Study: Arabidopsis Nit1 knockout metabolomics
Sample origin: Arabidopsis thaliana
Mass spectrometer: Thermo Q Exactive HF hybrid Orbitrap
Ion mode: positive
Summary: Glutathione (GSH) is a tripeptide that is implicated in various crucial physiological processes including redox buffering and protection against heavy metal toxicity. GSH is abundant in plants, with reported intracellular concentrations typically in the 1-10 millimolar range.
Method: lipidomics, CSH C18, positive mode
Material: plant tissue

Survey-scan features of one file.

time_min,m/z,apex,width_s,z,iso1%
5.54,692.5232,7.6e5,4,1,35
5.54,601.5190,6.6e5,3,1,48
5.54,840.6563,6.3e5,4,1,57
5.54,226.8766,5.2e5,3,2,26
5.54,629.2257,4.6e5,3,1,50
5.54,658.5406,4.6e5,3,1,65
5.56,553.4380,1.1e6,6,1,35
5.56,810.6254,6.9e5,3,1,57
5.57,620.5300,6.0e5,4,-,-
5.57,123.6391,5.1e5,4,-,-
5.57,191.0705,4.7e5,7,-,-
5.57,809.0846,1.4e6,4,-,-
5.57,876.5717,7.0e5,2,-,-
5.57,780.5532,5.8e5,5,-,-
5.57,772.7184,5.6e5,3,-,-
5.58,196.6527,4.3e6,4,2,14
5.58,196.8975,3.2e6,4,-,-
5.58,196.9034,2.0e6,4,-,-
5.58,824.5562,5.8e5,3,-,-
5.59,797.5915,2.5e6,3,2,92
5.59,787.5186,1.6e6,4,-,-
5.59,184.0735,1.1e6,2,-,-
5.59,818.5819,8.9e5,4,-,-
5.59,814.2605,7.3e5,3,-,-
5.59,787.0009,7.0e5,3,1,31
5.59,781.5564,5.8e5,3,-,-
5.59,1190.8903,5.6e5,3,2,74
5.59,760.3231,6.3e5,4,-,-
5.60,214.1019,1.2e6,7,-,-
5.61,787.5363,1.1e6,4,-,-
5.61,341.3056,6.7e5,5,-,-
5.62,967.6339,4.6e6,3,1,57
5.62,638.6084,1.1e6,3,1,38
5.62,838.5584,5.6e5,6,1,73
5.62,824.6258,5.0e5,3,-,-
5.63,902.6482,2.1e6,3,1,55
5.63,740.5196,1.9e6,3,1,37
5.63,834.2206,8.6e5,3,1,63
5.64,998.2898,7.6e5,3,1,93
5.65,834.5994,2.2e6,3,1,48
5.65,325.2208,5.9e5,15,-,-
5.66,619.5301,1.0e6,3,1,47
5.66,582.5100,9.8e5,4,1,49
5.66,826.6397,5.4e5,3,-,-
5.66,819.5391,5.4e5,3,1,58
5.66,493.4234,4.8e5,2,1,16
5.67,800.6561,3.1e6,4,1,58
5.67,611.5560,1.6e6,4,1,43
5.67,414.3733,1.6e6,3,1,32
5.67,805.6115,8.1e5,4,1,62
5.67,664.6033,6.4e5,4,1,50
5.67,629.5668,1.1e6,4,1,57
5.67,436.3425,7.6e5,14,-,-
5.67,669.5589,7.3e5,4,1,45
5.67,587.4652,6.3e5,3,1,29
5.70,150.0269,2.2e6,40,-,-
5.70,900.6701,9.6e5,4,1,72
5.70,929.6174,5.2e5,4,1,49
5.71,913.5101,2.0e6,3,1,76
5.71,905.5800,1.1e6,4,1,58
5.71,890.5205,9.5e5,3,-,-
5.72,829.5813,3.2e6,3,1,51
5.72,324.2173,3.1e6,15,-,-
5.72,824.6254,1.7e6,4,1,61
5.72,774.2547,8.2e5,4,-,-
5.72,869.5590,7.4e5,4,1,66
5.72,775.2548,6.8e5,4,-,-
5.72,550.4474,6.8e5,3,1,31
5.72,776.2528,5.5e5,3,1,49
5.72,533.4208,4.7e5,3,-,-
5.73,790.6199,1.7e6,4,-,-
5.73,214.0803,1.7e6,15,-,-
5.73,214.0742,6.4e5,16,-,-
5.75,812.6924,2.0e6,4,1,58
5.75,151.0755,1.1e6,3,1,8
5.75,887.5667,9.4e5,5,1,63
5.75,766.6530,7.5e5,6,-,-
5.75,791.6231,6.1e5,4,-,-
5.76,828.6564,2.3e6,3,1,48
5.76,547.3462,2.2e6,4,1,46
5.76,814.6294,1.7e6,6,1,54
5.76,236.1678,1.7e6,16,-,-
5.76,767.6315,1.1e6,3,1,71
5.76,788.5186,8.8e5,6,1,41
5.76,811.6731,8.2e5,3,-,-
5.76,901.5491,6.4e5,3,1,51
5.76,186.1352,6.2e5,3,-,-
5.76,838.6330,5.0e5,7,1,48
5.76,603.5355,4.8e5,4,1,52
5.76,758.5700,1.2e6,3,1,46
5.76,515.4132,9.8e5,5,1,33
5.76,760.5851,7.7e5,4,1,50
5.77,532.4401,3.2e6,6,1,39
5.77,791.5658,9.9e5,4,1,56
5.78,537.5361,4.5e6,4,1,39
5.78,800.6175,1.9e6,4,1,50
5.78,919.5582,6.8e5,4,1,72
5.78,233.1124,6.1e5,15,-,-
5.78,624.6409,5.2e5,4,1,40
5.78,171.1493,4.5e5,15,-,-
